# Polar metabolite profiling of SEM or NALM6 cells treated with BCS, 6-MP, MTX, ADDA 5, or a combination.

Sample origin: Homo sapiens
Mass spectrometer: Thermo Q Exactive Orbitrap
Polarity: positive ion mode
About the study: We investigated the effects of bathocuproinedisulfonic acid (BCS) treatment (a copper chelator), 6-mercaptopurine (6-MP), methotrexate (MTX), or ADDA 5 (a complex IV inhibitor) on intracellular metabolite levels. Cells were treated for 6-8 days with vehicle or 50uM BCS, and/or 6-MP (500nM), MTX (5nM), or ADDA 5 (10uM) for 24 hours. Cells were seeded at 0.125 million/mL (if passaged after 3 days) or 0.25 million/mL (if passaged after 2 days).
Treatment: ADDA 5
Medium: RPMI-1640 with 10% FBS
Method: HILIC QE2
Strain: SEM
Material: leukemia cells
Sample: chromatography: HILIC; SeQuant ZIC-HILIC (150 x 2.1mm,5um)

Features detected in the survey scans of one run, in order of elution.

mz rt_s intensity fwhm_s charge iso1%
115.087 25 9.0e5 9 - -
100.087 25 8.4e5 9 - -
99.092 25 7.4e5 9 - -
84.044 25 5.0e5 9 - -
114.103 25 3.7e5 9 - -
86.060 25 3.3e5 9 - -
108.056 25 3.2e5 9 - -
124.077 25 2.9e5 8 - -
80.049 25 2.3e5 23 - -
105.045 25 2.2e5 8 - -
86.079 27 1.3e6 9 - -
101.035 27 1.2e6 9 - -
115.050 27 1.1e6 9 - -
76.039 27 1.0e6 9 - -
119.082 27 9.6e5 11 - -
86.084 27 5.1e5 9 - -
721.505 27 4.1e5 9 - -
377.166 27 2.4e5 9 - -
461.358 27 2.2e5 26 - -
249.146 31 3.5e5 6 - -
261.145 31 2.0e5 17 - -
74.096 33 7.1e5 8 - -
104.071 33 2.6e5 53 - -
164.118 33 1.6e5 21 - -
244.191 34 5.2e5 9 - -
237.196 34 3.6e5 9 - -
124.040 34 1.6e5 77 - -
172.133 36 1.9e5 32 - -
73.076 40 7.9e5 15 - -
170.093 40 6.8e5 26 - -
209.103 40 4.0e5 18 - -
243.135 40 4.0e5 41 - -
168.077 40 3.7e5 24 - -
145.097 40 3.6e5 20 - -
192.088 40 3.4e5 18 - -
113.107 40 3.4e5 11 - -
184.108 40 3.0e5 18 - -
235.130 40 2.6e5 38 - -
223.119 40 2.5e5 20 - -
160.108 40 2.3e5 21 - -
133.061 40 2.2e5 18 - -
354.987 40 2.0e5 48 - -
204.088 40 1.9e5 20 - -
143.093 40 1.9e5 18 - -
203.112 40 1.7e5 32 - -
249.109 40 1.5e5 27 - -
227.114 40 1.5e5 35 - -
159.077 40 1.5e5 20 - -
288.156 40 1.5e5 44 - -
102.066 42 7.1e5 17 - -
296.131 42 7.0e5 12 - -
75.055 42 6.3e5 18 - -
116.082 42 5.0e5 23 - -
189.114 42 4.9e5 18 - -
89.071 42 4.7e5 24 - -
199.119 42 4.1e5 30 - -
172.072 42 3.4e5 17 - -
232.119 42 2.3e5 29 - -
91.050 42 2.2e5 27 - -
119.090 42 1.7e5 23 - -
101.107 42 1.6e5 15 - -
104.090 42 1.6e5 29 - -
663.452 42 1.5e5 24 - -
72.044 42 1.5e5 60 - -
76.039 43 1.7e6 9 - -
115.050 43 1.6e6 9 - -
113.071 43 1.5e6 24 - -
87.055 43 1.4e6 11 - -
115.087 43 1.3e6 9 - -
100.087 43 1.1e6 9 - -
74.060 43 1.1e6 24 - -
128.082 43 1.1e6 30 - -
117.066 43 9.1e5 17 - -
95.060 43 8.8e5 9 - -
84.056 43 8.2e5 21 - -
99.092 43 8.1e5 9 - -
96.056 43 6.8e5 9 - -
86.084 43 5.6e5 6 - -
126.094 43 4.8e5 60 - -
168.096 43 4.4e5 20 - -
100.051 43 4.1e5 17 - -
90.055 43 3.8e5 18 - -
129.066 43 3.7e5 20 - -
86.073 43 2.7e5 15 - -
105.045 43 2.6e5 39 - -
180.088 43 2.3e5 38 - -
181.072 43 2.3e5 18 - -
172.108 43 2.2e5 12 - -
157.108 43 2.1e5 30 - -
82.065 43 2.0e5 23 - -
237.146 43 1.8e5 33 - -
221.115 43 1.7e5 35 - -
124.073 43 1.7e5 44 - -
154.134 43 1.7e5 30 - -
251.125 43 1.6e5 42 - -
124.098 43 1.6e5 32 - -
160.072 43 1.6e5 15 - -
236.150 43 1.6e5 59 - -
196.108 43 1.5e5 17 - -
131.082 45 4.2e5 18 - -
